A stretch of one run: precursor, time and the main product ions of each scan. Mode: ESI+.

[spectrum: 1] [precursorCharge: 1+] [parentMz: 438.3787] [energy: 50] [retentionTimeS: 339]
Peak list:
59.8674 : 13.6
61.7289 : 15.5
93.6123 : 16.1
115.8186 : 15.0
228.4248 : 100.0
END

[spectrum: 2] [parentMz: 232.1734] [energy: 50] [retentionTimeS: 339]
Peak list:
137.7225 : 6.3
228.4173 : 100.0
END

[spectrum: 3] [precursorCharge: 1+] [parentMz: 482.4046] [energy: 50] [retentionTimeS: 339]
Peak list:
58.9676 : 94.0
60.0005 : 79.8
77.8755 : 86.9
237.8163 : 100.0
477.3052 : 95.6
END

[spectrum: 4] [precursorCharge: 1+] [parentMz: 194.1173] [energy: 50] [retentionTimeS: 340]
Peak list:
78.0848 : 35.0
107.0493 : 48.4
135.0440 : 100.0
194.1180 : 68.9
END

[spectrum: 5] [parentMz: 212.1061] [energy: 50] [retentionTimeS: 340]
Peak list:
58.0650 : 100.0
64.9370 : 58.0
71.0870 : 61.9
95.0942 : 56.5
END

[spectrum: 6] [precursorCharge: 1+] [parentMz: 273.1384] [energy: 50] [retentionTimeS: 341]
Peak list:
72.1666 : 17.2
89.6864 : 18.8
103.1136 : 16.0
141.2907 : 16.7
143.7362 : 16.6
228.4175 : 100.0
END

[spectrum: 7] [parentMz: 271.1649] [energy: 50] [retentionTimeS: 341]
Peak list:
77.2419 : 36.5
81.4903 : 36.1
116.3637 : 32.1
116.7362 : 35.0
126.9161 : 38.3
130.7157 : 35.2
147.4852 : 37.4
171.6114 : 32.6
228.4094 : 100.0
END

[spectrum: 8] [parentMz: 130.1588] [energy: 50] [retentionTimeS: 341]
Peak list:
46.6767 : 18.8
47.5300 : 17.7
56.5641 : 19.0
84.0444 : 100.0
84.0807 : 60.1
END

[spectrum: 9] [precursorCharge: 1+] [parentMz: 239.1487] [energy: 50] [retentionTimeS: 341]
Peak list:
118.0094 : 29.1
198.9158 : 37.2
223.3494 : 28.8
228.4142 : 100.0
END

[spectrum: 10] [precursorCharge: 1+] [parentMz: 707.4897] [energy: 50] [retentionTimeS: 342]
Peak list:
82.1646 : 28.5
153.4757 : 27.9
228.4143 : 100.0
327.0807 : 31.4
END

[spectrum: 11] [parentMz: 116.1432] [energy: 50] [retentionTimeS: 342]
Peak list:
70.0650 : 100.0
END

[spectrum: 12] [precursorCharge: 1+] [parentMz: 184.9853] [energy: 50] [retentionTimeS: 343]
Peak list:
44.8310 : 75.5
137.1435 : 100.0
150.2681 : 89.5
181.4223 : 75.4
END

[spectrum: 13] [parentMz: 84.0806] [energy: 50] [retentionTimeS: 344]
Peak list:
74.5927 : 27.7
84.0807 : 100.0
END

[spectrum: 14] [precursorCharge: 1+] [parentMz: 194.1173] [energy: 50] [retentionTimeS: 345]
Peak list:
62.9287 : 55.4
63.0639 : 58.8
94.1189 : 51.3
104.9759 : 46.7
135.0445 : 100.0
166.8212 : 50.3
END

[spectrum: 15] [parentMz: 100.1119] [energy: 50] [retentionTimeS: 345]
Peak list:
67.8231 : 83.8
74.5072 : 100.0
END

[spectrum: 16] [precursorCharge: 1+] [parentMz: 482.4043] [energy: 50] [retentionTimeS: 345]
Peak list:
96.0507 : 79.8
193.1036 : 81.7
197.0243 : 74.8
260.0556 : 100.0
395.7470 : 84.1
END

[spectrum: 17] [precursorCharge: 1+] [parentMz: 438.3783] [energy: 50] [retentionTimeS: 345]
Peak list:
121.9816 : 69.5
215.2026 : 72.5
233.1537 : 70.9
277.1265 : 72.8
306.7404 : 85.5
365.9255 : 78.3
375.1032 : 100.0
END

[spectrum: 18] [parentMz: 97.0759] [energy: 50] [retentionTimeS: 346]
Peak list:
61.2050 : 19.3
97.0759 : 100.0
END

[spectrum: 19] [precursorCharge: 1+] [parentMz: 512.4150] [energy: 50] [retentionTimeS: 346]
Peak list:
56.9959 : 82.5
68.1019 : 100.0
144.0666 : 89.7
179.1333 : 94.5
253.0765 : 96.1
349.1651 : 97.5
END

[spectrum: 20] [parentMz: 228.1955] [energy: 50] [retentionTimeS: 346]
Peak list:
51.0715 : 96.4
62.3902 : 91.1
183.4523 : 100.0
END

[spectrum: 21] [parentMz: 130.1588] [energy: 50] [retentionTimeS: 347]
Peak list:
41.0385 : 19.4
84.0442 : 100.0
84.0806 : 65.6
92.9161 : 13.5
130.1595 : 21.7
END

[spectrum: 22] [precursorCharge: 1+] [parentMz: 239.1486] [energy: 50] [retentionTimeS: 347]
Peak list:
64.6442 : 33.2
69.5448 : 30.0
106.3908 : 32.0
154.0758 : 32.3
172.4922 : 30.6
228.4016 : 100.0
228.4323 : 76.6
END

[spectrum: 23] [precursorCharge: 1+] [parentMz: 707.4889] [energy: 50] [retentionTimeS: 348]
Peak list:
78.8310 : 39.9
90.6458 : 44.6
109.4310 : 42.6
218.9867 : 39.8
228.4227 : 100.0
525.8430 : 38.1
635.4299 : 35.2
END

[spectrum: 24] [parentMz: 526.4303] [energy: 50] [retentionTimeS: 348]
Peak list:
73.4455 : 4.9
93.6680 : 5.0
105.7118 : 5.1
228.4123 : 100.0
267.7585 : 6.8
END

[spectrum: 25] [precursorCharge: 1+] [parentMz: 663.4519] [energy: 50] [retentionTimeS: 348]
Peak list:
78.3238 : 34.4
97.6580 : 33.6
154.3792 : 33.9
213.5883 : 45.3
228.4116 : 100.0
327.0772 : 55.1
439.1991 : 47.1
495.2672 : 59.9
END

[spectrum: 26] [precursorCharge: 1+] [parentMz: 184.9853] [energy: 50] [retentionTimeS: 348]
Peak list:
43.1472 : 90.7
50.8518 : 90.9
69.7707 : 88.0
74.6929 : 99.9
82.9195 : 80.9
83.1203 : 100.0
94.8896 : 88.3
94.9029 : 84.4
97.1427 : 82.5
END

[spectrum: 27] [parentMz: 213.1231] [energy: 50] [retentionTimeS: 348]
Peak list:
120.3831 : 100.0
END

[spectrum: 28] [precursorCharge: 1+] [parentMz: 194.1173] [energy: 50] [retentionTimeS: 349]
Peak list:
58.0652 : 47.1
78.9717 : 28.7
107.0496 : 50.3
135.0443 : 100.0
194.1185 : 60.4
END

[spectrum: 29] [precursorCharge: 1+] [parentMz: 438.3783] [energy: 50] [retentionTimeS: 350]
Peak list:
107.9086 : 84.6
221.9930 : 100.0
229.7981 : 96.4
267.8092 : 89.0
270.9411 : 92.3
END

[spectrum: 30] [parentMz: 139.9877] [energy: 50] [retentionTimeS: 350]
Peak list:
43.7762 : 74.0
54.0715 : 100.0
82.0404 : 81.7
97.4884 : 81.2
109.7024 : 82.0
END

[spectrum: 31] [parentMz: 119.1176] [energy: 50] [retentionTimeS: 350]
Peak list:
40.9664 : 100.0
42.2424 : 85.7
45.3818 : 80.7
46.8644 : 84.5
59.5720 : 80.2
73.6770 : 87.2
END

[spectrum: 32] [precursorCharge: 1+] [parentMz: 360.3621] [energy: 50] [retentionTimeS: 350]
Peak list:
52.8275 : 40.4
60.5136 : 34.9
91.0540 : 49.9
112.8340 : 42.1
228.4180 : 100.0
END

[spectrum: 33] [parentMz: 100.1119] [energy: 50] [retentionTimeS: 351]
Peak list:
62.1085 : 100.0
END

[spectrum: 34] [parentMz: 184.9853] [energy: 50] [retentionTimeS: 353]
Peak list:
67.1906 : 83.5
84.4384 : 88.0
86.9563 : 100.0
111.8380 : 82.3
150.8780 : 79.8
153.0593 : 78.9
160.2200 : 95.2
END

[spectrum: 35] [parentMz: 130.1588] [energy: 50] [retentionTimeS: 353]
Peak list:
69.0909 : 15.5
72.9322 : 17.2
84.0442 : 100.0
84.0808 : 53.0
130.1598 : 27.2
END

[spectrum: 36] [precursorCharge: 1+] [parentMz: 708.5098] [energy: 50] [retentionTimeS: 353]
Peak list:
180.8045 : 95.1
296.2642 : 96.9
462.9688 : 100.0
495.2696 : 99.3
END

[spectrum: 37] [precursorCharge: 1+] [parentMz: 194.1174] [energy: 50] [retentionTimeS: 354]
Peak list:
64.0545 : 26.5
107.0493 : 50.0
135.0440 : 100.0
149.9585 : 29.9
159.2017 : 30.4
END

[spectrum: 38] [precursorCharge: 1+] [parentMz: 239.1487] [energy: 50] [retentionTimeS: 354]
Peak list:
66.0291 : 91.7
68.0565 : 97.2
98.9486 : 93.6
132.0284 : 100.0
END

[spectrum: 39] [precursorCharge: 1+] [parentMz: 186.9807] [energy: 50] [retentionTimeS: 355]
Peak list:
45.7769 : 78.2
76.3122 : 78.5
76.7494 : 78.4
165.0598 : 100.0
END

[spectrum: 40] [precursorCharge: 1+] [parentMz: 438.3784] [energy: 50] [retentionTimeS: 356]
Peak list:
170.5024 : 26.5
181.8739 : 31.2
228.4099 : 100.0
366.3199 : 26.9
388.5677 : 28.4
END

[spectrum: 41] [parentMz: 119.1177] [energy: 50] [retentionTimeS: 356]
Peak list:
75.0895 : 100.0
96.0855 : 97.8
114.8988 : 89.4
115.9710 : 98.4
END

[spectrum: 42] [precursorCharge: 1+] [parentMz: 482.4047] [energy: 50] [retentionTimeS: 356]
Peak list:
55.5055 : 5.8
68.3024 : 4.4
177.7772 : 4.5
197.2772 : 4.5
228.3911 : 8.1
228.4172 : 100.0
229.9855 : 4.8
END

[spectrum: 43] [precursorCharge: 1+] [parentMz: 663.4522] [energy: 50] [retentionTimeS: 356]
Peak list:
88.9766 : 86.5
232.2461 : 74.9
432.5233 : 75.3
495.2723 : 100.0
618.1773 : 75.4
END

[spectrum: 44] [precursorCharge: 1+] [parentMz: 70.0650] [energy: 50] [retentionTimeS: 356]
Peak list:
42.9398 : 3.6
70.0650 : 100.0
END

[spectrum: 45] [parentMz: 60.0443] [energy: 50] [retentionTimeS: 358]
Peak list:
43.0177 : 38.7
60.0443 : 100.0
END

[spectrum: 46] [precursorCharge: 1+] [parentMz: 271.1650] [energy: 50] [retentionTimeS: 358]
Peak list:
53.5161 : 21.3
69.2794 : 18.0
142.7277 : 20.6
228.4054 : 100.0
228.4359 : 41.8
244.4632 : 17.7
END

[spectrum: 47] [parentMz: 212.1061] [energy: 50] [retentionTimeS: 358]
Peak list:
58.0650 : 100.0
61.8344 : 54.2
70.2112 : 63.7
104.8056 : 51.4
END

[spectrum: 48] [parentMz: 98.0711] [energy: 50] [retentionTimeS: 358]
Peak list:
49.1293 : 70.3
54.2155 : 77.4
60.3738 : 66.6
61.5076 : 75.7
70.6319 : 84.5
78.3319 : 77.4
98.0715 : 100.0
END

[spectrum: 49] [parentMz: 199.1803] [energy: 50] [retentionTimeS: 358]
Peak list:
65.9155 : 80.4
93.9593 : 100.0
145.0544 : 77.9
150.9057 : 80.1
157.0119 : 71.5
END

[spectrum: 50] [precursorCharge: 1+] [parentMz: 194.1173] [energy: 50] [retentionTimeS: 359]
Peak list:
87.9302 : 34.3
91.9223 : 31.6
135.0440 : 100.0
188.1440 : 35.1
END

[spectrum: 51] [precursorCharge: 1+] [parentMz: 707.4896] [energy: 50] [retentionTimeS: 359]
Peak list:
135.7181 : 36.8
136.0138 : 31.9
158.2251 : 35.0
228.4141 : 100.0
321.9796 : 31.8
END

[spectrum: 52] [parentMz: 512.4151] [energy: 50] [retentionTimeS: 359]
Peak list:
207.1344 : 99.5
421.9754 : 91.6
453.2780 : 100.0
472.1159 : 94.5
END

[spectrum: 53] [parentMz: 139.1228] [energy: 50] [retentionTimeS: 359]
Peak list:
43.0237 : 46.5
58.7166 : 35.0
75.1473 : 33.5
107.4098 : 35.0
139.1230 : 100.0
END

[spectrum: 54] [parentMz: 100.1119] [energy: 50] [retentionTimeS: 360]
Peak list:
97.2322 : 100.0
END

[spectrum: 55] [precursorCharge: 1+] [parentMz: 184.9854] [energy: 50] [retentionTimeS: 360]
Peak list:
76.8894 : 96.9
82.8681 : 100.0
113.1529 : 91.4
147.0610 : 94.8
END

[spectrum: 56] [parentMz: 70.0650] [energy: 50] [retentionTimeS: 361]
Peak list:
70.0650 : 100.0
END

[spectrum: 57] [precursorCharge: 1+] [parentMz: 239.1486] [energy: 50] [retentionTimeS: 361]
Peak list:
71.7992 : 7.6
78.1981 : 7.5
111.3709 : 8.0
139.5907 : 8.4
228.4112 : 100.0
END

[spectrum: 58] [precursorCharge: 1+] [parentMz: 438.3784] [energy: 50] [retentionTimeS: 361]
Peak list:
151.1301 : 81.7
152.9359 : 95.4
187.8934 : 90.8
377.7243 : 100.0
END

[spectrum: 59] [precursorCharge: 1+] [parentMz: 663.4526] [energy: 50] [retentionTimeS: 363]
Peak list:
145.9726 : 72.6
235.0054 : 68.0
317.9726 : 67.1
495.2720 : 100.0
END

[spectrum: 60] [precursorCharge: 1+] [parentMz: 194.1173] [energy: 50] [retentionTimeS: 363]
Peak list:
47.7664 : 25.3
55.1376 : 24.7
63.2759 : 26.9
73.9687 : 23.7
135.0443 : 100.0
END

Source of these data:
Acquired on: Thermo Orbitrap Exploris 240
Run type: blank
This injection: material: Bacterial cells
Data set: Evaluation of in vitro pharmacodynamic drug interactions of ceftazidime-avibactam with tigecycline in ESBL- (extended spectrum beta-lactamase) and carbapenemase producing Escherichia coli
